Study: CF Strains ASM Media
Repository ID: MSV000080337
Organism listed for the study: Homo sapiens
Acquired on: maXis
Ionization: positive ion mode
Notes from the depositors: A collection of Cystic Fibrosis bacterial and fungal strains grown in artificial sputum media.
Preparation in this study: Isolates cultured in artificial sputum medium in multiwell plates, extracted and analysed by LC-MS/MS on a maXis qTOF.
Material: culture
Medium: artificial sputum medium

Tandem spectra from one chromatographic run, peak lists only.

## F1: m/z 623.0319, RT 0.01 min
# m/z;Abund
125.993;5
186.961;5
188.031;3
243.945;5
267.946;5
269.939;4
287.950;4
289.942;7
290.005;5
291.937;5
311.947;5
329.957;3
331.955;9
351.962;10
353.957;9
373.965;5
393.969;23
395.967;7
413.982;9
415.971;11
416.964;4
433.988;4
455.987;12
456.983;4
457.978;6
475.994;19
477.988;29
478.988;6
518.002;3
540.006;79
541.014;11
558.017;26
559.014;6
572.694;3
602.025;4
623.033;100

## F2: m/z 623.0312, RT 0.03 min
# m/z;Abund
125.994;8
206.964;5
212.915;4
267.944;7
287.953;7
289.945;7
290.926;5
291.939;7
309.949;5
329.956;7
331.955;9
332.937;5
333.951;6
334.930;5
349.966;6
351.959;12
353.954;4
373.962;6
393.972;26
394.968;6
395.968;5
411.974;7
413.978;12
415.968;19
455.987;27
456.987;4
457.976;6
475.993;20
477.992;40
478.986;10
493.998;5
540.005;100
541.008;9
558.017;36
559.024;6
623.032;96

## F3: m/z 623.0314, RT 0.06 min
# m/z;Abund
125.989;8
229.002;4
232.917;5
247.932;5
268.992;4
270.006;5
270.984;5
289.944;5
291.939;6
292.921;6
331.951;8
333.003;5
349.960;5
351.959;8
353.944;4
371.965;6
391.970;5
393.969;15
413.974;12
415.972;20
416.953;6
455.986;17
457.979;8
475.991;21
476.981;5
477.992;38
478.984;8
538.010;5
540.006;79
541.006;11
558.016;24
559.026;6
602.026;5
623.032;100

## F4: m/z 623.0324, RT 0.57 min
# m/z;Abund
245.939;5
247.933;4
254.927;6
270.936;5
274.925;6
289.947;6
291.942;6
310.938;5
331.956;14
332.952;4
333.950;14
351.962;8
352.022;6
353.957;6
354.934;9
373.962;5
391.971;6
393.970;32
395.971;6
413.976;18
415.973;15
416.048;5
455.993;20
457.989;7
475.992;26
476.107;5
477.988;37
540.007;96
540.085;5
541.011;14
542.008;5
558.017;36
559.017;6
623.033;100

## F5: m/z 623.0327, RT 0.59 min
# m/z;Abund
191.956;5
204.971;3
226.973;4
228.975;4
267.940;6
274.931;4
286.927;4
289.946;5
290.932;4
291.932;5
329.960;4
331.956;13
349.962;4
351.960;5
353.957;6
370.956;4
393.972;16
395.962;5
411.982;5
413.981;9
415.970;11
455.985;10
457.988;12
475.993;11
477.991;28
478.981;8
494.007;3
520.000;6
540.006;100
540.086;4
541.009;10
542.012;4
558.017;29
559.025;4
593.691;3
623.032;82

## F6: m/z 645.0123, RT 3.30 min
# m/z;Abund
203.101;50
211.033;54
229.116;53
253.098;62
278.159;61
295.130;70
312.108;50
320.754;72
325.209;56
328.177;50
344.859;56
355.109;56
355.195;62
358.152;52
359.238;55
366.192;58
385.128;62
399.225;56
402.118;55
402.170;50
416.013;51
425.227;59
429.216;51
434.192;62
459.902;59
464.220;51
466.181;66
472.153;56
487.301;55
519.291;50
553.270;52
561.917;50
605.842;59
608.708;56
643.407;71
645.019;100

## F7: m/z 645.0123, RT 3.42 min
# m/z;Abund
128.072;58
171.111;49
173.091;63
209.108;62
215.136;62
216.120;50
228.135;89
229.140;67
235.103;49
261.144;61
274.096;100
287.159;55
314.170;62
322.226;50
330.168;61
340.216;52
342.144;61
385.128;49
385.259;58
387.187;49
425.924;57
443.263;84
445.219;54
461.254;61
464.732;60
470.997;54
488.227;93
497.136;57
498.213;60
516.229;65
542.795;56
549.256;77
554.861;52
611.168;53
641.418;51
645.017;56

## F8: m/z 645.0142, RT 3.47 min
# m/z;Abund
184.884;94
186.124;100
211.148;67
223.164;60
228.178;58
247.114;63
268.129;59
280.135;75
282.165;77
314.177;54
328.184;57
358.989;59
394.082;66
416.783;65
425.235;52
428.220;69
428.257;53
428.817;66
457.241;54
463.100;66
487.801;57
489.207;66
490.109;58
491.584;65
503.231;52
516.218;77
522.603;53
552.181;59
556.065;72
562.878;53
571.181;52
578.244;65
586.187;69
643.274;58
643.307;64
643.362;61

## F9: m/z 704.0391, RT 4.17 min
# m/z;Abund
124.083;8
149.900;9
164.930;10
175.998;10
188.150;9
211.099;7
229.155;9
257.176;9
261.163;9
278.959;8
325.216;7
347.293;8
352.208;7
399.063;12
407.177;10
409.221;7
413.273;9
425.674;10
426.975;11
428.871;7
429.831;8
512.779;8
570.316;8
570.901;11
590.319;8
590.962;12
598.933;12
602.222;7
633.688;8
642.063;7
644.009;100
645.013;24
656.978;8
684.099;8
685.405;8
701.312;9

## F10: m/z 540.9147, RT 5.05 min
# m/z;Abund
131.004;6
153.001;56
153.065;7
154.004;16
154.021;7
165.070;9
175.037;7
182.069;10
200.955;21
202.065;8
202.950;23
203.959;8
207.012;6
210.065;56
211.069;15
230.034;6
274.029;9
276.011;8
299.113;9
324.750;7
352.946;79
353.948;14
354.008;7
354.947;74
355.952;21
379.033;100
380.036;45
381.029;72
382.034;21
383.037;6
444.926;7
446.923;9
457.952;8
461.952;8
538.911;20
540.914;45

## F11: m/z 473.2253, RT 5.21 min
# m/z;Abund
93.067;8
159.065;8
166.094;10
166.135;8
171.046;7
175.068;7
196.093;32
197.100;7
202.133;8
218.949;7
225.030;8
241.114;11
260.954;7
273.129;6
287.139;6
288.174;7
291.161;10
300.120;6
300.175;7
326.145;10
330.125;15
346.094;7
350.222;8
362.130;9
363.216;9
380.120;9
388.906;8
396.183;7
397.178;8
397.226;7
413.210;9
416.130;8
434.430;8
455.214;23
456.247;9
473.226;100

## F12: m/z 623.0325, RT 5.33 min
# m/z;Abund
125.990;10
168.005;5
208.966;5
225.931;5
247.932;6
288.931;6
289.941;5
290.928;5
291.943;5
295.246;5
309.950;5
323.195;4
331.953;9
332.933;6
333.952;7
351.964;5
353.955;12
371.966;5
393.971;22
394.058;5
413.976;12
415.972;13
416.963;9
431.987;6
455.985;22
457.980;14
475.990;22
477.000;8
477.990;24
528.802;5
537.994;7
540.007;100
541.007;14
558.015;38
559.025;8
623.033;93

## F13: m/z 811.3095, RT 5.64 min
# m/z;Abund
183.148;10
189.008;9
191.022;7
226.966;9
252.839;10
281.134;9
310.930;11
327.227;11
373.172;9
409.157;9
424.817;11
424.998;7
425.137;100
426.047;11
426.138;15
427.136;17
428.135;11
435.940;8
468.851;9
469.204;13
476.700;7
498.888;10
499.004;7
532.319;9
547.129;7
569.558;9
595.062;8
643.892;9
656.774;7
670.998;8
683.039;7
689.523;9
693.695;11
707.655;9
709.020;11
723.988;11

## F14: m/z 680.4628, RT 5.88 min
# m/z;Abund
157.108;20
199.053;13
247.000;16
254.064;17
258.247;14
268.989;11
294.891;15
295.964;14
296.251;13
347.037;19
353.170;20
353.212;15
356.912;18
361.010;12
371.273;21
390.821;17
392.891;13
409.128;15
437.010;15
437.195;13
445.026;12
453.184;12
479.063;13
495.244;21
497.033;11
503.217;15
513.823;13
518.045;13
562.203;14
604.941;12
619.302;14
622.033;26
622.076;11
638.987;13
661.263;13
680.464;100

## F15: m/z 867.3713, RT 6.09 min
# m/z;Abund
437.195;4
438.193;4
453.167;100
454.169;18
455.167;19

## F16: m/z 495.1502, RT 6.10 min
# m/z;Abund
120.092;11
125.999;12
143.000;14
161.128;14
177.097;14
227.080;15
241.047;13
277.079;6
295.096;10
301.002;10
303.089;11
339.216;15
356.214;10
371.759;16
387.148;10
433.804;8
437.192;100
437.248;8
437.258;15
438.189;22
439.197;9
441.260;7
445.307;12
448.236;10
453.161;8
462.181;8

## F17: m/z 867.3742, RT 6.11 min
# m/z;Abund
437.192;6
438.201;9
453.168;100
454.170;33
454.225;6
455.170;14

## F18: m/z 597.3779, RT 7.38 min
# m/z;Abund
66.937;5
117.089;4
130.945;5
153.997;5
161.019;4
169.084;5
171.963;4
196.094;4
211.094;4
214.076;5
270.024;4
288.883;5
300.713;5
301.140;21
302.148;5
304.135;4
319.223;100
320.226;16
321.230;12
322.273;5
338.232;4
341.204;5
342.207;4
345.074;4
347.171;4
351.228;4
360.728;4
445.287;4
481.190;4
497.739;4
509.243;4
535.284;4
559.249;4
594.811;4
595.384;39
595.460;5

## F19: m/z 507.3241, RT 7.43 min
# m/z;Abund
105.067;12
107.082;12
124.116;17
133.978;9
136.048;13
138.048;11
147.113;13
150.014;9
155.069;9
170.911;10
232.090;15
250.146;10
254.250;11
259.108;12
264.265;11
270.958;12
277.876;9
309.077;9
319.219;9
341.305;18
342.294;13
357.295;9
381.298;15
398.097;14
403.322;8
405.373;9
420.227;12
421.218;9
426.231;10
428.088;9
429.277;12
429.314;9
461.253;10
462.274;10
486.243;9
507.326;100

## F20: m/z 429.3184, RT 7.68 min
# m/z;Abund
82.944;9
83.084;19
92.063;9
109.062;9
128.110;13
135.113;10
181.159;7
256.089;8
288.981;11
299.270;11
308.142;10
311.298;10
318.298;10
329.287;8
331.212;11
343.218;9
343.266;9
350.285;7
354.311;10
354.783;7
355.183;10
355.213;10
357.239;10
368.894;10
371.162;9
379.074;13
385.218;8
393.258;6
396.382;9
410.303;10
413.167;11
422.995;12
427.266;12
427.361;9
429.316;100

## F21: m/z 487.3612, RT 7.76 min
# m/z;Abund
90.977;15
124.118;25
185.131;18
200.202;9
202.099;11
216.939;10
225.128;14
230.083;12
234.832;13
250.138;12
265.220;9
266.890;14
267.157;9
271.070;11
299.243;10
311.189;12
319.296;20
322.276;18
338.196;13
343.230;16
344.210;12
355.204;12
369.166;18
373.187;14
373.245;19
387.164;12
389.295;13
390.252;11
403.958;15
423.335;13
431.237;11
464.368;18
466.456;10
481.282;12
485.320;11
487.363;100

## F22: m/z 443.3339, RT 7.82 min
# m/z;Abund
85.067;11
104.998;10
122.105;7
143.029;7
149.134;11
155.138;13
157.028;9
162.124;8
163.111;8
175.040;6
181.120;10
193.030;7
198.991;7
205.086;8
209.088;6
209.134;7
237.104;7
283.261;17
284.270;12
309.172;7
313.202;8
329.295;6
340.323;14
341.324;18
343.212;8
347.138;9
349.311;7
380.849;8
386.183;7
387.226;12
397.385;9
401.154;8
420.033;6
440.415;6
441.377;5
443.334;100

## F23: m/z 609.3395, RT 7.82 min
# m/z;Abund
112.085;12
153.080;14
163.946;19
164.933;14
207.871;10
220.136;12
223.075;15
235.076;11
251.142;10
252.154;16
258.939;12
259.867;14
307.159;12
311.258;20
315.196;12
315.235;10
316.935;12
321.249;13
323.273;12
333.209;15
337.344;11
341.207;20
343.285;13
356.328;12
384.197;11
389.797;12
425.022;14
436.293;12
439.137;15
447.294;14
465.495;10
467.238;10
479.212;15
493.327;14
551.070;10
609.339;100

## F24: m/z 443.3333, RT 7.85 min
# m/z;Abund
84.091;8
102.093;15
109.097;12
123.132;11
127.981;9
129.104;9
130.050;9
145.107;12
149.020;13
163.076;10
164.988;11
222.890;9
230.049;10
232.092;7
235.097;8
268.119;8
269.161;10
280.734;7
283.261;17
284.264;10
285.279;11
293.173;10
316.224;12
324.209;8
339.227;7
340.323;11
353.096;12
366.352;10
371.238;9
374.147;9
376.242;11
377.258;8
389.094;7
399.229;26
441.402;8
443.332;100

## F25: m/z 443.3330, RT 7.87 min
# m/z;Abund
97.096;13
102.085;10
142.950;9
144.079;11
157.113;12
164.840;12
181.122;12
189.161;11
209.148;9
212.169;12
234.884;6
239.171;8
255.247;9
258.158;9
277.148;8
282.319;10
283.259;11
285.272;11
293.122;11
299.129;9
300.292;15
309.284;10
321.242;9
341.203;10
341.317;8
342.326;9
343.226;8
376.231;7
378.320;6
399.249;8
400.259;11
429.303;10
440.421;9
441.406;10
441.790;10
443.333;100

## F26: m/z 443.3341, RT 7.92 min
# m/z;Abund
108.913;11
111.043;7
123.115;8
136.933;13
142.939;13
144.925;10
181.955;10
197.094;17
203.208;11
215.895;15
245.232;11
273.139;11
299.256;14
302.176;11
302.287;6
323.945;9
325.241;5
335.164;7
336.173;5
338.214;9
340.322;7
341.314;6
345.181;14
349.177;12
351.168;7
355.210;11
364.217;7
399.233;21
416.881;6
421.284;8
426.302;9
429.501;9
441.795;5
443.331;100

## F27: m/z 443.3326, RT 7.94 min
# m/z;Abund
136.930;11
152.940;10
159.075;5
169.045;5
177.010;8
177.092;7
178.964;6
191.142;7
211.096;7
213.082;4
264.111;8
266.040;12
269.994;8
284.269;6
299.824;7
325.012;11
328.152;7
342.236;10
344.251;6
351.164;7
353.230;6
386.049;7
387.296;7
400.246;10
424.940;6
426.942;9
440.412;6
441.268;8
443.334;100

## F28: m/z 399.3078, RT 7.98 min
# m/z;Abund
86.093;11
95.086;12
97.099;8
133.062;11
134.013;11
143.093;10
168.010;13
184.069;5
187.075;8
202.119;8
212.031;7
217.109;5
243.120;10
245.943;11
254.026;8
264.263;6
267.196;6
276.071;8
285.108;8
288.245;11
295.681;6
297.193;11
332.147;10
343.215;7
361.177;10
371.232;9
375.961;8
397.230;6
399.308;100

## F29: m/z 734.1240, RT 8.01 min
# m/z;Abund
117.051;12
130.068;12
183.137;14
184.073;23
185.074;12
203.089;10
204.091;11
231.193;14
259.197;17
291.901;10
315.002;13
316.160;12
344.161;13
345.170;13
377.177;10
377.264;100
378.269;30
379.237;13
379.278;12
379.322;12
383.293;11
384.224;13
407.293;12
429.212;10
467.324;12
491.069;11
492.065;12
494.330;12
591.550;16
593.547;10
602.587;10
669.448;12
683.387;12
699.481;12
730.522;15
732.555;13

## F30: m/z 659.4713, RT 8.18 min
# m/z;Abund
242.277;9
243.141;9
249.195;7
264.269;6
281.098;6
281.234;7
292.986;7
303.189;6
311.122;8
311.252;7
321.231;8
327.238;7
333.166;5
339.183;7
358.266;7
360.278;9
363.049;10
391.207;7
391.321;10
408.156;8
413.204;10
415.069;8
419.328;7
429.153;6
431.097;8
499.315;9
512.298;7
523.481;8
532.594;6
575.017;6
617.123;6
621.467;9
645.442;5
653.177;11
657.389;7
659.473;100

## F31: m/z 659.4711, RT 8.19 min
# m/z;Abund
117.050;5
120.085;4
154.091;6
159.065;4
191.030;5
193.104;4
204.912;4
239.097;5
242.286;4
246.191;7
252.239;4
254.815;3
311.248;4
335.226;4
347.170;4
380.275;4
415.056;4
415.291;5
415.976;4
416.069;4
416.292;3
433.311;4
434.301;5
441.940;4
451.233;4
482.319;4
519.399;3
546.384;14
547.393;4
547.533;4
559.473;4
568.253;4
602.343;3
638.395;5
657.374;4
659.470;100

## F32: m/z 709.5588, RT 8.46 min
# m/z;Abund
133.976;6
164.938;4
183.926;4
184.071;6
186.081;5
232.965;4
252.868;3
260.820;4
283.268;4
285.212;5
288.120;3
291.141;4
349.213;4
350.210;4
350.282;3
351.262;4
352.253;4
353.266;100
353.320;4
354.270;23
355.269;4
379.282;91
379.357;4
380.285;10
381.291;8
382.675;4
397.293;3
465.242;4
481.329;4
495.303;6
499.248;4
565.507;4
647.327;3
648.405;3
695.549;4
707.404;4

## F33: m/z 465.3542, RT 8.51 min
# m/z;Abund
93.070;13
102.091;20
103.094;13
105.069;12
110.104;11
166.165;10
184.071;14
184.957;11
186.948;10
189.179;10
207.072;11
207.137;8
257.998;7
280.181;12
293.230;12
300.044;12
309.770;9
311.255;13
311.293;48
312.305;13
314.259;13
320.326;11
327.230;8
328.320;17
346.348;7
347.166;13
355.277;11
362.265;9
367.444;9
368.353;100
369.352;12
426.054;10
431.203;7
463.138;8
463.245;12
465.358;18

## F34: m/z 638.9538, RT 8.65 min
# m/z;Abund
117.089;11
161.074;12
163.147;10
175.132;12
192.138;9
205.111;9
209.082;12
244.165;12
260.992;8
279.191;9
283.174;9
308.236;9
310.148;9
313.194;8
325.262;8
327.111;9
333.913;12
340.238;9
377.226;13
389.266;9
393.088;10
393.316;9
447.303;10
487.326;10
525.176;25
526.178;14
545.423;9
581.242;100
581.311;9
582.247;12
622.314;10
635.465;9
635.535;9
636.418;10
637.304;73
637.389;16

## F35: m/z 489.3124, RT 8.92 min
# m/z;Abund
95.082;10
125.101;19
132.991;10
133.080;12
138.903;9
145.102;8
153.122;8
176.077;9
195.018;13
198.123;12
203.095;9
218.949;12
221.078;9
223.119;13
231.124;9
233.074;9
237.064;13
237.098;14
243.945;10
264.279;10
291.158;10
300.182;12
311.129;10
313.272;9
321.132;10
324.160;11
334.201;11
341.270;11
363.175;9
363.228;12
363.372;9
371.158;12
429.361;8
432.365;9
433.362;9
489.312;100

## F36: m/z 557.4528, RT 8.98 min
# m/z;Abund
87.042;16
99.083;15
133.085;13
145.997;12
147.087;14
147.113;11
151.082;18
171.090;12
184.892;10
191.068;14
196.102;15
202.902;15
210.078;10
212.995;12
249.129;14
259.133;11
266.286;12
270.896;13
272.292;12
300.071;11
301.209;100
302.214;77
304.214;15
311.294;10
313.148;13
351.980;14
372.097;11
387.214;10
412.234;11
441.213;11
441.325;14
444.975;11
495.267;16
517.328;13
554.331;17
554.388;15

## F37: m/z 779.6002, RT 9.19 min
# m/z;Abund
120.968;11
134.059;12
146.978;13
180.903;10
184.078;19
214.119;16
250.115;10
307.158;11
315.181;11
319.210;17
342.771;14
361.267;9
364.125;17
366.142;16
369.341;10
378.184;10
381.298;16
382.297;11
385.225;12
420.978;9
421.293;100
421.447;13
422.219;15
422.292;39
423.298;12
423.469;11
424.333;10
433.340;10
449.301;11
452.251;13
507.292;11
534.154;15
662.609;16
669.468;9
734.104;12
777.526;10

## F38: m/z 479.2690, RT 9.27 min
# m/z;Abund
119.835;12
123.115;10
130.997;8
159.120;13
166.083;10
242.165;8
268.141;9
269.155;12
308.197;8
333.241;9
339.190;11
389.305;11
391.316;10
403.230;7
421.198;9
426.999;10
472.736;6
476.187;10
476.283;11
476.426;9
477.355;11
479.272;100

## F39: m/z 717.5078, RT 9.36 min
# m/z;Abund
104.108;11
117.093;14
148.808;12
166.127;13
171.142;12
175.130;18
176.130;16
178.879;14
184.072;100
184.101;20
185.082;12
186.124;11
204.150;11
205.114;11
215.150;16
233.171;48
234.177;18
237.118;12
244.166;16
257.159;10
291.218;21
298.139;12
332.288;11
349.144;11
350.182;11
363.902;11
423.228;11
490.914;10
542.905;11
544.338;10
546.371;11
575.514;35
576.511;17
577.515;32
605.538;10
618.942;11

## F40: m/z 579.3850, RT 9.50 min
# m/z;Abund
107.966;11
142.945;12
155.111;9
175.036;9
175.065;9
192.902;10
241.062;8
247.128;11
266.143;8
273.119;9
275.110;8
297.110;11
314.204;10
330.211;9
368.363;9
391.328;12
415.003;10
419.042;9
437.401;9
444.246;14
447.247;8
467.280;16
478.328;11
489.118;8
502.045;9
537.453;9
538.301;19
540.320;15
559.421;8
576.416;13
577.015;11
577.373;57
577.472;20
577.541;9
577.598;10
579.382;100
